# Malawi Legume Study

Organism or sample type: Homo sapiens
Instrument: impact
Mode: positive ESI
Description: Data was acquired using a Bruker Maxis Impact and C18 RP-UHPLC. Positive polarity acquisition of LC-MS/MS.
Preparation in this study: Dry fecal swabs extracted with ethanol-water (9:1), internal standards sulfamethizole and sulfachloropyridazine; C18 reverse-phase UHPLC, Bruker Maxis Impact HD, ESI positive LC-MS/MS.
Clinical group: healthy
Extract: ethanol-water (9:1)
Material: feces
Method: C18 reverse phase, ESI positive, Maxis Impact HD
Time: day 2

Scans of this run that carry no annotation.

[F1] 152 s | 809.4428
{(809.4359, 100) (215.1427, 50) (367.1963, 34) (199.1101, 24) (171.1194, 17) (581.3251, 16) (622.0176, 16) (367.1652, 15) (383.2354, 15) (204.0910, 14) (595.3011, 13) (216.1405, 13) (452.6821, 13) (185.1087, 12)}

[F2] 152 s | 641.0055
{(641.0039, 100) (602.0207, 68) (564.2314, 23) (247.9330, 23) (310.7115, 16) (540.0186, 15) (287.9921, 15) (482.7947, 14) (369.8829, 14) (639.2897, 14) (303.1945, 14) (459.2350, 14) (637.8719, 14) (227.9743, 13)}

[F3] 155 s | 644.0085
{(644.0114, 100) (641.0007, 26) (602.0283, 25) (641.5086, 9) (603.0331, 6) (542.0062, 6) (438.1688, 5) (582.0231, 5) (625.0696, 5) (212.0511, 5) (640.9106, 5) (373.9736, 4) (317.9951, 4) (487.2413, 4)}

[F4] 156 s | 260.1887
{(260.1877, 100) (250.1036, 10) (201.1132, 10) (222.9181, 8) (234.0533, 7) (144.1080, 7) (214.9341, 7) (132.1000, 6) (218.0693, 6) (176.0586, 5) (253.1214, 5)}

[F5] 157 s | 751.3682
{(366.1425, 100) (138.0572, 98) (204.0885, 73) (168.0681, 52) (367.1474, 20) (545.2924, 19) (199.1086, 17) (186.0778, 17) (171.1156, 15) (294.1836, 13) (126.0558, 12) (546.2900, 12) (147.0151, 11) (751.3655, 10)}

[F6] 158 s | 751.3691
{(366.1414, 100) (138.0592, 54) (168.0693, 44) (204.0878, 37) (545.2964, 24) (367.1468, 20) (181.1003, 15) (546.2908, 12) (126.0608, 12) (312.1932, 10) (186.0774, 10) (144.0685, 8) (199.1111, 7) (199.1857, 6)}

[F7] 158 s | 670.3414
{(204.0903, 100) (622.0257, 50) (186.0819, 24) (138.0595, 21) (641.0174, 20) (168.0695, 19) (126.0604, 17) (545.2863, 16) (84.0502, 12) (623.0184, 12) (215.1390, 11) (487.7825, 11) (199.1090, 10) (144.0702, 10)}

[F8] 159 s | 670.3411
{(204.0875, 100) (622.0229, 39) (138.0608, 21) (126.0593, 19) (168.0716, 14) (205.0926, 14) (545.2890, 13) (641.0029, 13) (144.0703, 13) (294.1812, 11) (623.0281, 10) (181.1008, 9) (186.0836, 8) (199.1064, 8)}

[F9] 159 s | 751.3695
{(138.0599, 100) (168.0685, 85) (366.1429, 66) (204.0887, 52) (545.2947, 37) (546.2895, 30) (186.0761, 29) (126.0589, 25) (367.1396, 20) (144.0714, 20) (217.0870, 17) (160.0922, 15) (171.1135, 14) (227.1835, 13)}

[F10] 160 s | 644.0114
{(644.0091, 100) (641.0056, 27) (602.0228, 21) (641.5001, 12) (641.9872, 4) (364.1551, 3) (569.6266, 3) (339.1702, 3) (603.0206, 3) (571.2384, 3) (236.1068, 3) (316.0513, 3) (573.9493, 3) (522.0109, 3)}

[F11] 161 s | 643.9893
{(640.9989, 100) (602.0235, 98) (641.5082, 22) (603.0128, 17) (401.2703, 14) (543.7668, 14) (249.9654, 13) (529.0503, 13) (379.0342, 13) (397.9002, 13) (479.0030, 13) (537.4473, 13) (75.0480, 12) (492.6619, 12)}

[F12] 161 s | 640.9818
{(602.0250, 100) (622.0174, 61) (126.0712, 53) (373.9806, 49) (582.0231, 47) (401.4228, 38) (138.0616, 35) (238.9291, 35) (637.9789, 33) (226.1203, 31) (345.0838, 31) (558.6957, 31) (355.9452, 30) (414.4446, 30)}

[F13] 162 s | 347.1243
{(347.1245, 100) (345.1840, 19) (287.1031, 16) (240.1090, 15) (166.0544, 15) (334.0505, 14) (288.1075, 13) (213.0670, 11) (328.1494, 11) (260.1135, 10) (268.0963, 10) (285.1300, 10) (284.1101, 10) (83.0544, 9)}

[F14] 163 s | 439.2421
{(147.0476, 100) (292.2029, 82) (204.1039, 50) (439.2444, 50) (119.0506, 16) (275.1790, 12) (205.1068, 10) (148.0511, 9) (293.2028, 9) (422.1576, 6) (146.1687, 6) (221.1317, 6) (318.1760, 6) (294.2104, 5)}

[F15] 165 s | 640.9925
{(640.9988, 100) (602.0103, 93) (603.0269, 29) (479.1516, 20) (562.0121, 19) (339.2212, 17) (472.8969, 17) (623.0156, 17) (358.8994, 16) (623.7818, 16) (441.5102, 16) (142.1226, 15) (223.9362, 15) (290.9240, 15)}

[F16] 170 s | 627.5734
{(624.0330, 100) (623.9835, 17) (622.0256, 17) (625.0383, 16) (542.0036, 13) (626.0357, 10) (379.0385, 9) (333.9604, 8) (493.4441, 8) (246.9240, 7) (326.0654, 6) (197.0565, 6) (267.9465, 6) (243.9353, 5)}

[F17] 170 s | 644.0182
{(641.0020, 100) (602.0276, 21) (641.4958, 20) (111.9311, 13) (641.4537, 12) (562.0261, 10) (168.0686, 9) (550.1432, 9) (600.0346, 9) (324.1883, 9) (158.9072, 9) (300.1021, 9) (548.0944, 9) (208.1092, 8)}

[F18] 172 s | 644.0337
{(640.9982, 100) (641.5016, 74) (602.0130, 49) (393.9866, 47) (539.9954, 34) (642.0054, 32) (126.0590, 25) (405.0100, 24) (597.9607, 24) (293.2041, 24) (366.1248, 24) (542.0024, 24) (186.0830, 23) (335.0856, 22)}

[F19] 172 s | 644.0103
{(644.0123, 100) (641.0015, 24) (602.0268, 10) (640.9442, 4) (640.8885, 4) (217.0945, 3) (405.0287, 3) (552.3008, 3) (469.1660, 3) (640.3621, 3) (642.0466, 3) (217.1211, 3) (370.9512, 3) (641.5378, 3)}

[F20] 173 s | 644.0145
{(644.0140, 100) (640.9977, 18) (602.0309, 13) (641.5085, 9) (642.0242, 8) (582.0032, 5) (376.9706, 5) (404.4980, 5) (254.9457, 5) (458.0092, 5) (623.0208, 4) (592.4144, 4) (620.0801, 4) (622.0317, 4)}

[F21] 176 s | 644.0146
{(644.0086, 100) (641.0065, 25) (602.0238, 12) (341.0728, 9) (641.5048, 9) (603.0302, 5) (281.2341, 5) (245.9365, 5) (627.6594, 4) (146.0014, 4) (368.9667, 4) (539.9999, 4) (522.0046, 4) (606.2825, 4)}

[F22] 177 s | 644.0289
{(602.0262, 100) (641.0099, 87) (641.5112, 51) (341.0670, 45) (622.0295, 35) (479.9932, 33) (563.0192, 32) (268.9879, 29) (641.2744, 29) (395.9636, 28) (463.1472, 28) (530.8439, 28) (138.0717, 27) (500.1634, 27)}

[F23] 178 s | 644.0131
{(644.0076, 100) (641.0043, 31) (602.0165, 12) (641.5108, 11) (622.0192, 8) (603.0120, 5) (540.0020, 5) (427.6756, 4) (182.9737, 4) (431.2332, 4) (325.0949, 3) (560.9871, 3) (494.5423, 3) (539.1241, 3)}

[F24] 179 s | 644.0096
{(644.0091, 100) (641.0084, 29) (602.0381, 9) (641.5066, 9) (582.0158, 9) (622.0307, 9) (510.2051, 8) (307.9610, 7) (453.7805, 7) (521.9974, 7) (372.9590, 7) (423.5213, 7) (431.4049, 7) (518.0151, 6)}

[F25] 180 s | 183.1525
{(156.1415, 100) (183.1526, 44) (157.1457, 13) (159.9714, 7) (85.0716, 5) (97.9745, 4) (81.0749, 3) (156.0453, 3) (114.9558, 3) (155.8676, 3) (114.0555, 2) (161.1010, 2) (155.1340, 2) (162.1076, 2)}

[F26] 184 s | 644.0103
{(644.0115, 100) (640.9995, 26) (602.0185, 19) (578.8810, 6) (641.5121, 5) (540.0157, 4) (326.1862, 4) (575.9611, 4) (396.4207, 3) (544.1879, 3) (577.1169, 3) (393.9810, 3) (641.4343, 3) (642.0137, 3)}

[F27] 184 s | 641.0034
{(602.0267, 100) (641.0045, 82) (601.9747, 19) (637.9803, 18) (519.1229, 15) (517.9958, 15) (310.9039, 13) (325.1214, 13) (373.9600, 13) (489.4032, 13) (544.1620, 13) (582.0202, 13) (609.2688, 13) (409.3363, 13)}

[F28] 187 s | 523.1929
{(301.1183, 100) (255.1144, 61) (283.1110, 24) (302.1223, 19) (227.1176, 14) (347.1605, 13) (256.1292, 12) (329.1511, 11) (240.0896, 11) (323.1089, 8) (441.1917, 8) (227.0769, 7) (506.1949, 7) (210.0916, 7)}

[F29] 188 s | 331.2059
{(331.2089, 100) (329.1934, 22) (242.9257, 13) (168.1102, 11) (248.9790, 10) (133.0703, 9) (227.1218, 9) (149.0591, 8) (299.9462, 8) (324.9115, 8) (157.0513, 7) (241.1010, 7) (314.9794, 7) (91.0582, 7)}

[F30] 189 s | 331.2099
{(331.2124, 100) (329.1937, 29) (297.1264, 9) (319.1272, 7) (149.0634, 7) (310.7053, 7) (317.9169, 7) (301.1263, 6) (310.0231, 6) (220.9661, 6) (238.0795, 5) (244.9235, 5) (87.0671, 5) (215.1261, 5)}

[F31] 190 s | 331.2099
{(331.2120, 100) (329.1986, 26) (232.9280, 10) (310.0028, 10) (264.9507, 9) (223.0649, 9) (256.0972, 9) (266.1812, 9) (149.0617, 9) (290.9637, 8) (181.1941, 7) (232.0693, 7) (142.9491, 7) (112.0834, 6)}

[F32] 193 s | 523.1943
{(301.1182, 100) (255.1141, 62) (283.1125, 25) (241.0974, 19) (302.1279, 15) (347.1685, 13) (210.0968, 12) (329.1540, 11) (330.1368, 11) (240.0913, 11) (227.1094, 10) (238.0876, 10) (477.1424, 10) (199.1264, 10)}

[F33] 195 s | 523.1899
{(301.1190, 100) (459.1407, 47) (283.1108, 47) (477.1534, 36) (241.0993, 34) (255.1127, 26) (302.1143, 17) (460.1455, 15) (227.1177, 14) (229.1043, 11) (347.1574, 10) (441.1264, 10) (284.1084, 10) (285.1152, 9)}

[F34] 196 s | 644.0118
{(644.0110, 100) (641.0056, 27) (602.0170, 16) (641.5034, 9) (162.0603, 6) (603.0298, 5) (562.1617, 5) (579.9807, 4) (642.3640, 4) (495.3115, 4) (540.0098, 4) (521.9427, 4) (460.0198, 4) (640.3573, 4)}

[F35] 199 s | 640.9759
{(602.0230, 100) (138.0602, 50) (320.9239, 30) (622.0151, 29) (200.1808, 25) (183.0133, 24) (290.0619, 23) (448.7408, 22) (582.0181, 22) (638.8467, 22) (239.1535, 20) (379.8426, 20) (409.7936, 20) (600.0815, 20)}

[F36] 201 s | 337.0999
{(337.1043, 100) (299.1340, 9) (243.0370, 7) (166.0546, 7) (254.0432, 6) (224.9536, 6) (169.0799, 5) (136.0789, 5) (206.0334, 5) (283.0764, 4) (313.0839, 4) (110.9831, 4) (116.0766, 4) (222.9456, 4)}

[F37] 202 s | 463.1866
{(463.1851, 100) (265.1616, 11) (448.1646, 11) (161.1351, 10) (198.0260, 10) (183.0841, 9) (430.9386, 8) (344.0709, 8) (401.1622, 8) (425.2688, 8) (331.2230, 7) (320.9931, 7) (105.0750, 7) (259.0048, 7)}

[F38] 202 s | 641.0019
{(641.0048, 100) (602.0147, 55) (518.0167, 20) (268.9255, 19) (455.9838, 19) (204.9801, 18) (603.0261, 17) (415.1197, 17) (543.6750, 17) (84.0507, 16) (629.2979, 15) (246.0863, 14) (602.1856, 14) (631.9316, 14)}

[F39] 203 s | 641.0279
{(602.0209, 100) (251.9513, 34) (286.9419, 31) (440.2053, 28) (603.0209, 26) (394.9833, 25) (501.9805, 25) (556.0787, 25) (290.0560, 24) (331.2122, 24) (570.6811, 24) (622.0377, 24) (297.1209, 23) (444.3909, 23)}

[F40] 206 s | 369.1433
{(369.1399, 100) (323.1034, 68) (325.1101, 10) (349.0059, 9) (254.9274, 9) (358.0086, 9) (167.9418, 7) (208.9247, 7) (324.1000, 7) (317.0011, 6) (339.3896, 6) (306.9993, 6) (327.1018, 6) (329.7197, 6)}

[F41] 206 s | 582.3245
{(582.3221, 100) (357.0721, 15) (307.0919, 14) (580.3237, 13) (412.9222, 12) (539.2328, 11) (580.6680, 10) (165.0932, 10) (303.0112, 10) (451.0567, 10) (391.2314, 9) (464.2768, 9) (580.7748, 9) (404.0388, 9)}

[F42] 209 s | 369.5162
{(247.9363, 100) (349.0082, 95) (330.0077, 91) (205.2005, 85) (247.9096, 85) (328.9995, 76) (246.9194, 65) (295.7148, 65) (336.2924, 65) (344.9144, 62) (337.9666, 60) (206.9228, 58) (285.9536, 51) (85.1071, 49)}

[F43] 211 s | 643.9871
{(641.0164, 100) (602.0349, 69) (641.5037, 40) (538.0117, 40) (349.4225, 32) (465.0095, 31) (397.3083, 30) (530.9164, 30) (364.6663, 29) (473.4529, 29) (551.7638, 29) (562.0250, 27) (625.3947, 27) (89.0642, 26)}

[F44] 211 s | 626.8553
{(623.0331, 100) (624.0366, 81) (625.0342, 17) (542.0057, 16) (245.9401, 15) (626.8514, 14) (541.0150, 13) (274.9355, 12) (246.9240, 11) (287.9484, 10) (332.9554, 10) (290.9261, 9) (210.9183, 9) (349.9623, 9)}

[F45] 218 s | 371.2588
{(353.2456, 100) (349.0026, 99) (157.1063, 68) (338.9973, 61) (358.0127, 56) (354.2447, 54) (360.0099, 53) (349.9969, 51) (247.9294, 50) (369.0201, 38) (330.6863, 35) (229.9187, 34) (263.0779, 33) (327.2284, 32)}

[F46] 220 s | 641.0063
{(602.0301, 100) (641.0035, 79) (500.5876, 43) (479.9954, 34) (509.1236, 31) (637.9768, 31) (183.1230, 31) (579.9732, 31) (639.4697, 31) (567.0872, 30) (314.1839, 29) (334.1360, 29) (477.5612, 29) (152.1072, 28)}

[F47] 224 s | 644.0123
{(644.0109, 100) (641.0011, 16) (641.5094, 6) (642.0074, 5) (622.0316, 4) (568.5280, 4) (255.2120, 3) (537.1961, 3) (521.2693, 3) (368.6712, 3) (561.1297, 2) (578.7450, 2) (384.9800, 2) (582.0770, 2)}

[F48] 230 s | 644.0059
{(644.0055, 100) (640.9967, 18) (602.0202, 17) (642.0040, 6) (249.0738, 5) (359.9691, 5) (418.9630, 5) (534.3242, 5) (622.0226, 5) (568.9686, 5) (641.7366, 5) (479.1411, 4) (578.0605, 4) (611.4903, 4)}

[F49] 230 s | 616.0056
{(245.9367, 100) (269.9371, 87) (246.9221, 80) (247.9329, 79) (274.9300, 58) (212.9180, 52) (351.9575, 52) (393.9716, 51) (227.9251, 50) (290.9275, 37) (289.9525, 35) (243.9410, 34) (267.9393, 34) (186.9669, 30)}

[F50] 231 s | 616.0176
{(245.9392, 100) (351.9589, 64) (243.9411, 56) (290.9272, 52) (477.9897, 48) (413.9763, 47) (393.9699, 45) (247.9304, 44) (558.0179, 40) (267.9443, 39) (185.9520, 37) (285.9555, 37) (133.0916, 36) (246.9225, 35)}

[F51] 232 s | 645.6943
{(644.0130, 100) (645.6986, 26) (133.0891, 21) (643.7032, 18) (89.0662, 18) (177.1122, 12) (232.1363, 12) (601.2327, 10) (176.0659, 8) (643.9232, 7) (212.1355, 7) (87.0477, 7) (144.0796, 6) (193.0880, 6)}

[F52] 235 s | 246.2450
{(246.2454, 100) (107.1011, 10) (234.0656, 9) (149.0424, 7) (177.0108, 6) (206.0426, 6) (206.9701, 6) (241.0432, 6) (243.0662, 6) (191.0127, 5) (206.1441, 5) (224.0542, 5) (102.0952, 5) (184.2153, 4)}

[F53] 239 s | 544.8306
{(133.0909, 100) (177.1138, 59) (89.0647, 46) (102.0711, 45) (199.1293, 45) (155.1010, 35) (124.0850, 25) (188.1051, 18) (221.1398, 18) (87.0514, 17) (88.0523, 15) (168.1129, 15) (187.1017, 12) (122.0710, 11)}

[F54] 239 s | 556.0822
{(133.0904, 100) (89.0644, 61) (177.1179, 52) (124.0853, 29) (155.1045, 29) (87.0504, 28) (221.1355, 20) (131.0734, 18) (117.0948, 17) (102.0718, 15) (164.1009, 15) (199.1258, 13) (178.1207, 12) (219.1187, 11)}

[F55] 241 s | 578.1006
{(177.1143, 100) (89.0643, 85) (133.0905, 78) (221.1424, 69) (102.0724, 41) (265.1667, 35) (199.1275, 33) (190.1184, 32) (80.0602, 32) (155.1036, 32) (146.0939, 23) (168.1078, 23) (87.0478, 22) (175.1023, 22)}

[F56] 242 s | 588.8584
{(133.0920, 100) (177.1151, 78) (89.0650, 62) (102.0719, 49) (124.0852, 49) (221.1427, 40) (146.0985, 38) (155.1014, 25) (254.1384, 25) (117.0931, 20) (496.6656, 17) (144.0787, 15) (222.1501, 15) (252.1735, 14)}

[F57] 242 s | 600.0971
{(89.0648, 100) (133.0890, 80) (177.1165, 77) (87.0485, 35) (199.1281, 28) (146.0986, 26) (124.0858, 25) (243.1510, 23) (212.1410, 22) (168.1110, 19) (221.1415, 18) (598.3350, 18) (232.1297, 13) (188.1052, 13)}

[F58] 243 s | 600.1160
{(177.1152, 100) (133.0900, 82) (89.0643, 75) (155.1042, 41) (80.0601, 40) (146.0988, 38) (124.0857, 34) (168.1082, 33) (221.1364, 30) (102.0733, 25) (243.1560, 22) (199.1254, 20) (87.0496, 18) (175.0967, 13)}

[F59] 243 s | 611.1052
{(133.0892, 100) (177.1144, 70) (89.0642, 64) (146.1004, 56) (611.0974, 55) (199.1299, 47) (221.1397, 45) (210.1179, 40) (166.0929, 38) (609.3294, 31) (102.0725, 22) (265.1641, 18) (212.1400, 17) (190.1236, 17)}

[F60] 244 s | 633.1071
{(89.0643, 100) (133.0917, 75) (633.1096, 49) (166.0936, 28) (210.1261, 27) (146.0966, 20) (102.0753, 19) (177.1158, 19) (276.1552, 19) (193.1224, 15) (347.0865, 15) (254.1440, 13) (367.8641, 13) (483.2814, 13)}

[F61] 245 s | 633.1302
{(89.0659, 100) (133.0892, 99) (177.1157, 94) (221.1436, 64) (102.0726, 46) (146.0989, 33) (124.0843, 28) (155.1021, 26) (199.1273, 24) (190.1253, 21) (210.1184, 21) (87.0511, 20) (166.0933, 19) (232.1339, 18)}

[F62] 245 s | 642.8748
{(133.0895, 100) (89.0629, 72) (640.9963, 72) (177.1100, 44) (144.0764, 42) (602.0315, 41) (102.0723, 41) (188.1119, 40) (254.1474, 39) (166.0926, 38) (292.9082, 33) (90.0667, 32) (235.8136, 30) (233.0690, 28)}

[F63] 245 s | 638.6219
{(133.0903, 100) (89.0660, 41) (177.1155, 27) (210.1164, 22) (124.0821, 19) (188.1048, 18) (462.3238, 17) (102.0767, 15) (461.3246, 13) (221.1472, 12) (277.8147, 12) (146.0953, 12) (243.1540, 12) (232.1359, 11)}

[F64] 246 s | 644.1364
{(133.0895, 100) (89.0648, 76) (177.1155, 67) (146.0955, 41) (124.0841, 28) (102.0732, 27) (221.1416, 22) (87.0477, 20) (80.0604, 19) (188.1048, 18) (166.0930, 17) (199.1258, 17) (287.1775, 15) (190.1188, 15)}

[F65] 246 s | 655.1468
{(133.0905, 100) (177.1149, 84) (89.0637, 84) (221.1395, 58) (155.1022, 49) (199.1282, 40) (124.0870, 30) (146.1008, 26) (87.0496, 22) (80.0583, 21) (166.0884, 20) (653.3245, 20) (265.1516, 18) (117.0951, 18)}

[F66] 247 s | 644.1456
{(89.0644, 100) (133.0899, 49) (177.1154, 44) (87.0484, 29) (102.0744, 25) (221.1337, 24) (199.1304, 19) (146.0964, 18) (243.1514, 17) (124.0811, 14) (265.1669, 14) (283.1719, 12) (155.1002, 12) (207.0578, 12)}

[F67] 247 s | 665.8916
{(133.0894, 100) (89.0644, 81) (177.1156, 81) (221.1400, 56) (146.0956, 28) (124.0860, 28) (80.0606, 22) (102.0712, 22) (87.0493, 22) (155.1053, 22) (622.0233, 17) (144.0815, 16) (174.0773, 13) (232.1269, 13)}

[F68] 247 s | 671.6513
{(133.0889, 100) (89.0653, 58) (177.1174, 53) (102.0716, 43) (80.0603, 33) (221.1408, 24) (243.1510, 21) (168.1059, 17) (87.0489, 16) (146.0937, 16) (298.1694, 14) (359.2023, 13) (113.0606, 12) (232.1378, 12)}

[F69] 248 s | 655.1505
{(133.0882, 100) (89.0649, 88) (221.1404, 44) (199.1283, 41) (177.1152, 40) (243.1519, 30) (146.0997, 28) (190.1193, 27) (124.0855, 26) (87.0483, 24) (210.1176, 22) (266.1694, 21) (122.0683, 20) (168.1140, 18)}

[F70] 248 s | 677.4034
{(133.0901, 100) (89.0641, 59) (177.1172, 51) (221.1408, 47) (124.0856, 33) (199.1296, 19) (243.1539, 18) (155.1025, 17) (190.1253, 16) (168.1132, 13) (87.0486, 12) (146.0993, 11) (265.1625, 11) (131.0748, 10)}

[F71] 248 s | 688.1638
{(133.0909, 100) (177.1154, 76) (89.0649, 35) (102.0716, 32) (199.1279, 32) (80.0605, 30) (221.1427, 29) (155.1022, 25) (124.0864, 24) (146.0974, 18) (117.0948, 17) (168.1098, 15) (166.0930, 12) (188.1051, 12)}

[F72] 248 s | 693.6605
{(133.0894, 100) (89.0648, 63) (177.1140, 55) (221.1380, 35) (166.0964, 22) (254.1430, 21) (144.0827, 18) (304.1610, 17) (353.1913, 16) (80.0615, 16) (394.2041, 15) (243.1531, 15) (292.9113, 15) (314.6740, 14)}

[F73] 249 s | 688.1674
{(133.0899, 100) (89.0648, 88) (124.0855, 59) (177.1169, 49) (221.1409, 37) (155.1016, 34) (199.1322, 30) (144.0805, 21) (287.1742, 20) (168.1084, 18) (87.0476, 18) (265.1636, 17) (102.0712, 16) (117.0977, 16)}

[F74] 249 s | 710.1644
{(133.0897, 100) (177.1132, 91) (89.0637, 73) (221.1402, 43) (87.0502, 33) (199.1289, 31) (155.1025, 30) (265.1639, 26) (144.0807, 24) (80.0597, 22) (168.1111, 21) (146.0950, 17) (102.0737, 16) (124.0844, 16)}

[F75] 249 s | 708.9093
{(177.1144, 100) (89.0656, 95) (133.0894, 65) (102.0736, 51) (124.0858, 32) (243.1531, 30) (146.0963, 29) (221.1416, 27) (265.1649, 24) (131.0709, 23) (87.0490, 22) (155.0993, 19) (168.1068, 19) (134.0956, 18)}

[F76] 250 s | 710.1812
{(133.0899, 100) (89.0647, 65) (177.1153, 60) (221.1396, 47) (243.1526, 23) (199.1303, 22) (146.0964, 19) (87.0486, 18) (265.1694, 17) (80.0598, 15) (155.1031, 14) (117.0938, 13) (124.0846, 13) (175.0995, 10)}

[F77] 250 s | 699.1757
{(89.0647, 100) (177.1164, 73) (221.1401, 50) (133.0896, 49) (190.1258, 30) (199.1259, 26) (102.0745, 24) (166.0943, 21) (241.8193, 19) (87.0474, 17) (279.1533, 17) (371.2241, 17) (315.1936, 16) (653.8016, 16)}

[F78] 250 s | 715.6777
{(133.0891, 100) (89.0638, 84) (177.1147, 52) (124.0836, 39) (287.1828, 24) (221.1373, 23) (210.1220, 23) (102.0741, 22) (199.1278, 22) (188.1062, 20) (161.1207, 18) (87.0491, 17) (117.0981, 16) (168.1103, 16)}

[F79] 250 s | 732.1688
{(133.0896, 100) (89.0657, 91) (177.1157, 82) (199.1257, 33) (221.1410, 32) (732.1628, 32) (124.0855, 29) (210.1192, 24) (146.0961, 22) (729.4125, 22) (144.0804, 19) (730.6647, 15) (131.0741, 15) (188.1036, 13)}

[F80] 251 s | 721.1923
{(133.0891, 100) (89.0654, 86) (177.1142, 63) (221.1414, 27) (87.0491, 26) (102.0709, 26) (199.1282, 25) (117.0940, 20) (155.1015, 19) (124.0845, 17) (80.0600, 16) (188.1078, 15) (131.0727, 13) (243.1509, 13)}

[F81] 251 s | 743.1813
{(133.0898, 100) (177.1156, 79) (89.0650, 71) (221.1409, 56) (199.1273, 39) (124.0855, 27) (155.1030, 23) (741.6777, 22) (265.1652, 20) (87.0490, 18) (188.1023, 18) (743.1794, 15) (243.1547, 15) (353.2077, 14)}

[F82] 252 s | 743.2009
{(133.0897, 100) (177.1152, 74) (89.0649, 54) (221.1416, 49) (124.0867, 36) (80.0605, 29) (102.0730, 23) (87.0490, 21) (155.1018, 21) (146.0961, 16) (199.1314, 15) (265.1687, 15) (168.1121, 14) (117.0951, 12)}

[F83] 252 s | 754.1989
{(89.0653, 100) (133.0900, 97) (177.1138, 73) (199.1293, 37) (155.1024, 32) (221.1419, 30) (190.1238, 27) (124.0851, 26) (146.0965, 25) (87.0497, 23) (265.1634, 22) (80.0599, 20) (168.1131, 14) (243.1526, 14)}

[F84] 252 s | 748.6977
{(89.0656, 100) (177.1146, 65) (133.0886, 61) (232.1318, 44) (221.1411, 27) (287.1758, 27) (155.1025, 16) (265.1583, 16) (276.1591, 15) (129.0558, 14) (243.1538, 14) (745.4071, 14) (210.1176, 13) (117.0982, 13)}

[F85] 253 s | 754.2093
{(89.0644, 100) (133.0901, 91) (177.1159, 89) (124.0865, 49) (221.1403, 40) (87.0501, 39) (168.1097, 31) (102.0716, 30) (265.1682, 25) (199.1291, 25) (190.1244, 20) (297.1253, 19) (146.0999, 18) (155.1018, 16)}

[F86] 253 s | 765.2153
{(133.0907, 100) (89.0647, 97) (177.1160, 53) (124.0840, 40) (243.1533, 36) (221.1430, 27) (87.0492, 26) (199.1283, 21) (265.1672, 19) (117.0952, 18) (168.1109, 17) (309.1942, 14) (146.0978, 14) (166.0943, 11)}

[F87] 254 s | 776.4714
{(133.0897, 100) (89.0647, 68) (221.1403, 60) (177.1147, 54) (155.1033, 23) (124.0858, 20) (87.0483, 18) (265.1654, 17) (243.1539, 17) (199.1266, 16) (117.0955, 15) (113.0635, 14) (146.0964, 13) (287.1695, 12)}

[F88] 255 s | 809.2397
{(89.0645, 100) (133.0885, 100) (221.1403, 50) (199.1255, 39) (177.1140, 36) (146.0961, 30) (265.1672, 30) (102.0713, 27) (243.1524, 20) (124.0835, 16) (287.1760, 15) (155.1025, 13) (87.0492, 12) (190.1199, 12)}

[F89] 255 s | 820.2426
{(133.0895, 100) (89.0648, 59) (221.1394, 36) (177.1147, 30) (199.1283, 28) (243.1541, 27) (265.1636, 22) (87.0484, 18) (102.0722, 16) (155.1019, 15) (117.0946, 12) (166.0952, 11) (146.0962, 10) (309.1926, 9)}

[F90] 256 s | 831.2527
{(133.0892, 100) (89.0646, 84) (177.1142, 55) (221.1412, 47) (102.0728, 43) (124.0837, 36) (87.0498, 34) (155.1036, 33) (243.1579, 31) (265.1672, 30) (199.1256, 29) (309.1902, 27) (168.1101, 24) (146.0969, 23)}

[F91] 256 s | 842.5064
{(133.0895, 100) (89.0646, 96) (177.1155, 62) (221.1416, 34) (124.0831, 23) (117.0941, 19) (168.1128, 18) (199.1292, 17) (265.1692, 16) (87.0492, 15) (146.0947, 14) (243.1536, 14) (155.1026, 14) (190.1248, 14)}
